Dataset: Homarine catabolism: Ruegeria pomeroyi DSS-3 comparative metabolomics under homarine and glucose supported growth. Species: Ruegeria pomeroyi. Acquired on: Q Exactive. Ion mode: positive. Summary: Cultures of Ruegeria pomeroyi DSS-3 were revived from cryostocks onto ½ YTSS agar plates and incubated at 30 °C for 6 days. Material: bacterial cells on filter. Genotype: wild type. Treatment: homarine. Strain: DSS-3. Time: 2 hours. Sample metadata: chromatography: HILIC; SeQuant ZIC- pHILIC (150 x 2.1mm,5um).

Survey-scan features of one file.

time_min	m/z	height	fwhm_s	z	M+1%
4.02	194.067	3.8e5	23	1	9
4.06	98.072	6.1e6	4	-	-
4.06	101.071	4.1e6	4	-	-
4.06	97.077	3.5e6	4	-	-
4.06	112.087	3.3e6	4	-	-
4.06	73.077	3.0e6	4	-	-
4.06	110.072	1.5e6	4	-	-
4.06	124.087	1.4e6	4	-	-
4.06	140.082	1.2e6	4	-	-
4.06	122.071	1.1e6	4	-	-
4.06	137.082	1.0e6	6	-	-
4.06	136.087	8.4e5	4	-	-
4.06	151.098	7.9e5	4	-	-
4.06	154.097	7.5e5	6	-	-
4.06	87.092	6.8e5	4	-	-
4.06	85.077	6.5e5	4	-	-
4.06	117.066	6.0e5	4	-	-
4.06	111.092	5.7e5	4	-	-
4.06	95.061	5.7e5	4	-	-
4.06	115.087	5.4e5	4	-	-
4.06	126.066	5.2e5	4	-	-
4.06	102.067	5.2e5	4	-	-
4.06	89.071	4.6e5	4	-	-
4.06	145.097	4.6e5	4	-	-
4.06	113.071	4.4e5	4	-	-
4.06	163.098	4.1e5	7	-	-
4.06	103.087	4.0e5	4	-	-
4.06	125.082	3.9e5	4	-	-
4.06	149.082	3.9e5	5	-	-
4.06	127.087	3.9e5	4	-	-
4.06	170.092	3.8e5	4	-	-
4.06	84.056	3.8e5	4	-	-
4.06	125.071	3.5e5	4	-	-
4.06	114.066	3.5e5	4	-	-
4.06	128.082	3.5e5	4	-	-
4.06	100.051	3.5e5	4	-	-
4.06	99.056	3.5e5	4	-	-
4.06	126.103	3.3e5	4	-	-
4.06	156.077	3.2e5	5	-	-
4.06	150.103	3.1e5	6	-	-
4.06	152.082	3.0e5	4	-	-
4.06	138.066	2.8e5	4	-	-
4.06	108.056	2.7e5	6	-	-
4.06	109.076	2.6e5	4	-	-
4.06	220.119	2.4e5	4	-	-
4.06	111.056	2.3e5	4	-	-
4.13	130.159	4.0e6	9	1	8
4.13	181.127	1.8e6	8	1	9
4.13	164.101	4.5e5	9	1	11
4.55	88.076	5.1e5	15	1	5
4.62	166.080	4.9e5	40	-	-
4.66	383.153	2.9e5	46	-	-
4.78	98.072	5.6e6	4	-	-
4.78	101.071	3.7e6	4	-	-
4.78	73.077	3.6e6	4	-	-
4.78	112.087	2.9e6	4	-	-
4.78	97.077	2.4e6	4	-	-
4.78	110.072	1.3e6	4	-	-
4.78	124.087	1.2e6	4	-	-
4.78	137.082	1.1e6	4	-	-
4.78	140.082	1.1e6	4	-	-
4.78	122.071	1.0e6	4	-	-
4.78	151.098	8.3e5	4	-	-
4.78	136.087	7.4e5	4	-	-
4.78	154.098	7.0e5	5	-	-
4.78	85.077	6.4e5	4	-	-
4.78	102.067	5.3e5	4	-	-
4.78	125.082	5.0e5	4	-	-
4.78	89.072	4.7e5	4	-	-
4.78	117.066	4.6e5	6	-	-
4.78	115.087	4.6e5	5	-	-
4.78	95.061	4.6e5	4	-	-
4.78	164.093	4.4e5	7	-	-
4.78	163.098	4.3e5	8	-	-
4.78	126.066	4.1e5	4	-	-
4.78	111.092	4.0e5	4	-	-
4.78	125.071	4.0e5	4	-	-
4.78	103.087	3.9e5	4	-	-
4.78	128.082	3.7e5	5	-	-
4.78	127.087	3.7e5	4	-	-
4.78	113.071	3.6e5	4	-	-
4.78	220.119	3.4e5	4	-	-
4.78	145.097	3.2e5	4	-	-
4.78	126.103	3.1e5	4	-	-
4.78	84.056	3.1e5	4	-	-
4.78	99.056	3.1e5	4	-	-
4.78	150.103	3.0e5	4	-	-
4.78	86.061	3.0e5	75	-	-
4.78	114.066	2.9e5	4	-	-
4.78	156.077	2.8e5	5	-	-
4.78	138.066	2.6e5	4	-	-
4.78	87.092	2.4e5	4	-	-
4.78	100.051	2.3e5	4	-	-
4.78	108.056	2.3e5	4	-	-
4.78	148.087	2.3e5	6	-	-
4.86	268.104	3.1e7	30	1	10
4.86	276.196	8.2e5	384	1	20
4.86	269.101	3.7e5	28	-	-
4.86	60.065	3.5e5	72	-	-
4.86	123.100	3.2e5	193	-	-
4.86	178.159	2.6e5	407	-	-
5.03	136.062	2.9e6	28	-	-
5.28	98.072	7.3e5	4	-	-
5.28	101.071	4.9e5	4	-	-
5.28	73.077	3.8e5	4	-	-
5.28	112.087	3.2e5	4	-	-
5.28	140.082	3.0e5	4	-	-
5.28	122.071	2.6e5	4	-	-
5.28	97.077	2.4e5	4	-	-
5.38	120.081	1.2e6	31	1	9
5.43	166.086	1.6e6	31	-	-
5.57	174.136	3.4e5	32	1	10
5.75	114.092	2.3e5	56	-	-
5.83	122.097	3.2e6	475	-	-
5.83	136.112	4.9e5	407	-	-
5.88	98.072	6.5e6	4	-	-
5.88	112.087	3.9e6	4	-	-
5.88	101.071	3.9e6	4	-	-
5.88	97.077	3.7e6	5	-	-
5.88	73.077	3.5e6	4	-	-
5.88	110.072	1.9e6	5	-	-
5.88	140.082	1.8e6	7	-	-
5.88	122.071	1.7e6	4	-	-
5.88	124.087	1.6e6	5	-	-
5.88	151.098	1.3e6	4	-	-
5.88	85.077	7.7e5	4	-	-
5.88	111.092	7.2e5	8	-	-
5.88	95.061	7.1e5	4	-	-
5.88	97.084	6.8e5	13	-	-
5.88	102.067	5.3e5	4	-	-
5.88	113.071	5.3e5	4	-	-
5.88	84.056	5.2e5	8	-	-
5.88	125.071	5.1e5	5	-	-
5.88	125.082	5.0e5	4	-	-
5.88	127.087	4.4e5	6	-	-
5.88	99.056	4.1e5	4	-	-
5.88	114.067	3.7e5	5	-	-
5.88	138.066	3.6e5	5	-	-
5.88	103.087	3.1e5	7	-	-
5.88	100.051	2.9e5	7	-	-
5.88	111.056	2.8e5	6	-	-
5.91	147.092	2.2e5	389	-	-
5.92	123.100	3.0e5	104	-	-
5.97	178.123	2.6e5	264	-	-
5.98	92.037	9.6e5	273	-	-
6.03	141.074	1.2e8	27	1	4
6.03	142.080	3.4e7	27	1	8
6.03	97.084	1.0e6	20	-	-
6.03	140.068	4.6e5	25	-	-
6.05	60.045	2.5e5	163	-	-
6.06	200.134	9.6e5	22	1	14
6.08	199.127	3.3e6	24	-	-
6.09	143.078	7.1e5	24	-	-
6.09	142.071	5.8e5	14	-	-
6.09	98.091	3.3e5	23	-	-
6.19	101.071	2.7e6	4	-	-
6.19	98.072	2.5e6	4	-	-
6.19	73.077	2.4e6	4	-	-
6.19	97.077	1.4e6	4	-	-
6.19	112.087	1.3e6	4	-	-
6.19	140.082	8.4e5	4	-	-
6.19	122.071	8.1e5	4	-	-
6.19	110.072	6.0e5	4	-	-
6.19	124.087	5.8e5	5	-	-
6.19	136.087	5.6e5	6	-	-
6.19	85.077	4.1e5	4	-	-
6.19	102.067	3.3e5	4	-	-
6.19	125.082	2.8e5	4	-	-
6.19	145.097	2.7e5	6	-	-
6.19	127.087	2.5e5	5	-	-
6.19	126.066	2.5e5	6	-	-
6.19	111.092	2.5e5	8	-	-
6.26	92.037	9.3e5	91	-	-
6.26	85.077	2.6e5	4	-	-
6.36	61.040	2.3e5	40	-	-
6.42	98.072	1.6e6	4	-	-
6.42	112.087	1.2e6	4	-	-
6.42	97.077	1.0e6	4	-	-
6.42	110.072	6.6e5	4	-	-
6.42	122.071	6.1e5	4	-	-
6.42	137.082	5.9e5	4	-	-
6.42	124.087	5.1e5	4	-	-
6.42	140.082	4.9e5	4	-	-
6.42	136.087	4.2e5	4	-	-
6.42	151.098	4.0e5	4	-	-
6.42	154.097	3.5e5	5	-	-
6.42	123.067	3.0e5	6	-	-
6.42	73.077	2.8e5	4	-	-
6.42	163.098	2.4e5	7	-	-
6.42	149.082	2.3e5	4	-	-
6.42	126.066	2.3e5	4	-	-
6.42	179.093	2.3e5	4	-	-
6.42	125.082	2.2e5	4	-	-
6.63	141.074	2.7e6	4	1	7
6.63	98.072	2.7e6	4	-	-
6.63	112.087	1.7e6	4	-	-
6.63	97.076	1.6e6	4	-	-
6.63	101.071	1.6e6	4	-	-
6.63	73.077	1.5e6	4	-	-
6.63	142.080	8.7e5	4	1	6
6.63	110.072	7.0e5	4	-	-
6.63	140.082	6.7e5	4	-	-
6.63	137.082	6.3e5	5	-	-
6.63	124.087	6.0e5	4	-	-
6.63	122.071	5.5e5	4	-	-
6.63	151.098	4.4e5	4	-	-
6.63	154.097	4.1e5	4	-	-
6.63	136.087	4.0e5	4	-	-
6.63	85.077	3.4e5	4	-	-
6.63	123.067	3.2e5	6	-	-
6.63	111.092	3.0e5	4	-	-
6.63	126.066	2.9e5	4	-	-
6.63	99.067	2.7e5	6	-	-
6.63	163.098	2.5e5	5	-	-
6.63	169.108	2.4e5	6	-	-
6.63	125.082	2.3e5	4	-	-
6.63	139.098	2.3e5	4	-	-
6.63	164.093	2.3e5	6	-	-
6.63	149.082	2.3e5	4	-	-
6.76	73.077	2.4e6	4	-	-
6.76	101.071	2.4e6	4	-	-
6.76	98.072	2.2e6	4	-	-
6.76	112.087	1.0e6	4	-	-
6.76	97.077	8.3e5	4	-	-
6.76	140.082	4.6e5	4	-	-
6.76	102.067	3.8e5	4	-	-
6.76	110.072	3.4e5	4	-	-
6.76	124.087	3.4e5	4	-	-
6.76	122.071	3.2e5	4	-	-
6.76	137.082	3.1e5	4	-	-
6.76	85.077	2.9e5	4	-	-
6.76	89.071	2.7e5	4	-	-
6.76	151.098	2.5e5	4	-	-
6.76	154.097	2.4e5	4	-	-
6.76	136.087	2.4e5	4	-	-
6.80	194.118	2.3e5	55	-	-
6.91	98.072	7.0e6	4	-	-
6.91	101.071	6.3e6	4	-	-
6.91	73.077	5.6e6	4	-	-
6.91	141.074	4.4e6	4	1	6
6.91	112.087	3.9e6	4	-	-
6.91	97.077	3.7e6	4	-	-
6.91	142.080	1.4e6	4	1	11
6.91	110.072	1.4e6	4	-	-
6.91	140.082	1.4e6	4	-	-
6.91	124.087	1.3e6	4	-	-
6.91	137.082	1.2e6	4	1	7
6.91	122.071	9.9e5	4	-	-
6.91	102.067	9.5e5	4	-	-
6.91	154.097	9.3e5	4	-	-
6.91	85.077	9.2e5	4	-	-
6.91	151.098	8.6e5	4	-	-
6.91	89.071	7.6e5	4	-	-
6.91	136.087	7.2e5	4	-	-
6.91	117.066	6.8e5	4	-	-
6.91	115.087	6.5e5	4	-	-
6.91	99.067	6.3e5	8	-	-
6.91	111.092	6.3e5	4	-	-
6.91	87.092	5.8e5	4	-	-
6.91	95.061	5.7e5	4	1	6
6.91	126.066	5.2e5	4	-	-
6.91	169.108	5.0e5	7	-	-
6.91	126.103	4.5e5	4	-	-
6.91	103.087	4.5e5	4	-	-
6.91	128.082	4.5e5	5	-	-
6.91	113.071	4.4e5	4	-	-
6.91	84.056	4.3e5	4	-	-
6.91	125.082	4.2e5	4	-	-
6.91	127.087	4.2e5	4	-	-
6.91	145.097	4.1e5	4	-	-
6.91	125.071	4.0e5	4	-	-
6.91	149.082	3.8e5	4	-	-
6.91	99.056	3.7e5	4	-	-
6.91	114.066	3.6e5	4	-	-
6.91	86.061	3.4e5	105	-	-
6.91	156.077	3.4e5	4	-	-
6.91	100.051	3.3e5	4	-	-
6.91	152.082	3.1e5	4	-	-
6.91	75.056	3.0e5	4	-	-
6.91	150.103	3.0e5	4	-	-
6.91	199.127	2.8e5	4	-	-
6.91	109.076	2.6e5	4	-	-
6.91	138.066	2.6e5	4	-	-
6.91	87.056	2.5e5	4	-	-
6.91	111.056	2.3e5	4	-	-
6.99	162.076	6.3e5	18	1	8
7.00	90.092	4.4e5	15	1	5
7.08	86.097	2.5e5	9	-	-
7.13	132.102	1.2e6	17	1	7
7.16	196.116	2.5e5	29	-	-
7.19	138.088	2.8e5	28	-	-
7.25	197.122	1.3e6	30	-	-
7.27	98.072	4.9e5	6	-	-
7.27	112.087	3.1e5	6	-	-
7.27	97.076	2.7e5	6	-	-
7.29	73.077	4.5e5	5	-	-
7.29	101.071	4.1e5	5	-	-
7.32	85.133	3.9e7	17	1	2
7.32	169.257	1.2e6	10	1	4
7.32	206.046	3.9e5	17	-	-
7.32	136.112	3.1e5	186	-	-
7.33	66.116	2.0e6	17	1	2
7.33	184.064	1.7e6	16	1	7
7.33	136.051	9.8e5	16	1	6
7.33	68.130	8.8e5	17	1	3
7.33	84.127	2.8e5	16	-	-
7.35	153.077	4.1e6	17	1	6
7.35	164.057	4.8e5	15	1	8
7.35	107.072	2.3e5	6	-	-
7.36	118.052	3.6e5	4	-	-
7.39	186.039	2.4e5	15	-	-
7.39	107.072	2.4e5	7	-	-
7.42	233.089	1.8e6	11	1	6
7.42	139.030	3.6e5	9	-	-
7.44	117.049	2.1e7	15	1	2
7.44	116.052	5.0e5	14	-	-
7.44	112.051	3.7e5	18	-	-
7.47	87.094	5.8e5	11	1	6
7.49	144.982	8.8e5	225	-	-
7.49	86.097	3.0e5	21	-	-
7.50	133.099	1.6e6	18	-	-
7.53	73.077	5.8e5	4	-	-
7.53	101.071	3.7e5	4	-	-
7.55	98.072	1.9e6	3	-	-
7.55	97.077	1.6e6	4	-	-
7.55	112.087	1.5e6	4	-	-
7.55	110.072	9.6e5	4	-	-
7.55	122.071	9.2e5	4	-	-
7.55	141.074	8.4e5	4	-	-
7.55	140.082	7.6e5	4	-	-
7.55	95.061	4.9e5	4	-	-
7.55	125.082	3.6e5	4	-	-
7.55	126.066	3.4e5	5	-	-
7.55	111.092	3.0e5	4	-	-
7.55	125.071	2.8e5	4	-	-
7.58	62.061	2.6e5	56	-	-
7.61	60.045	3.7e5	45	-	-
7.63	104.071	5.0e6	103	1	5
7.63	171.113	1.5e6	221	-	-
7.63	180.008	9.8e5	16	-	-
7.63	86.061	3.9e5	37	-	-
7.64	181.011	5.1e7	17	1	3
7.64	146.980	4.0e5	264	-	-
7.66	190.107	1.2e6	80	1	9
7.70	98.072	8.9e5	4	-	-
7.70	73.077	5.2e5	4	-	-
7.70	112.087	4.9e5	4	-	-
7.70	97.076	4.9e5	4	-	-
7.70	101.071	3.8e5	4	-	-
7.70	176.139	3.6e5	18	-	-
7.70	122.072	3.3e5	4	-	-
7.70	110.072	3.0e5	4	-	-
7.76	182.153	3.1e5	16	-	-
7.78	124.100	4.2e7	17	-	-
7.78	118.086	4.2e7	18	1	5
7.78	123.097	1.0e6	16	-	-
7.78	123.103	3.5e5	16	-	-
7.80	141.113	2.4e5	90	-	-
7.83	139.143	2.9e5	10	-	-
7.84	118.123	1.0e6	24	-	-
7.84	144.102	4.0e5	20	1	11
7.89	269.088	3.0e5	17	1	12
7.92	137.046	9.4e5	17	1	6
8.05	98.072	1.2e6	4	-	-
8.05	73.077	6.9e5	4	-	-
8.05	112.087	6.0e5	4	-	-
8.05	101.071	5.2e5	4	-	-
8.05	97.077	4.3e5	4	-	-
8.05	141.074	3.2e5	4	-	-
8.05	110.072	2.7e5	4	-	-
8.05	140.082	2.6e5	4	-	-
8.05	122.071	2.3e5	4	-	-
8.09	139.143	5.2e5	20	1	7
8.14	175.108	6.4e5	30	1	7
8.31	134.081	2.3e6	19	1	5
8.32	88.076	3.5e5	27	-	-
8.37	86.061	3.8e5	44	-	-
8.44	62.061	2.7e5	49	1	4
8.53	112.051	1.1e6	19	1	5
8.53	244.093	6.3e5	17	1	12
8.58	194.118	3.4e6	16	1	13
8.59	72.081	3.0e5	20	-	-
8.66	72.082	3.0e5	13	-	-
8.69	177.036	1.8e6	14	1	5
8.69	338.342	4.7e5	96	-	-
8.71	193.010	4.0e5	14	1	6
8.71	258.118	2.4e5	13	1	10
8.72	331.083	3.6e5	10	1	13
8.72	138.028	2.5e5	6	-	-
8.74	138.055	1.4e6	14	1	7
8.75	61.040	2.7e5	107	-	-
8.77	155.054	2.9e7	14	1	5
8.77	154.057	5.9e5	13	-	-
8.77	118.065	5.6e5	283	-	-
8.77	80.132	4.2e5	22	-	-
8.77	152.057	4.2e5	14	1	6
8.77	156.052	3.2e5	13	-	-
8.77	236.149	3.1e5	16	1	13
8.77	138.028	2.9e5	7	-	-
8.78	126.137	1.3e6	21	1	5
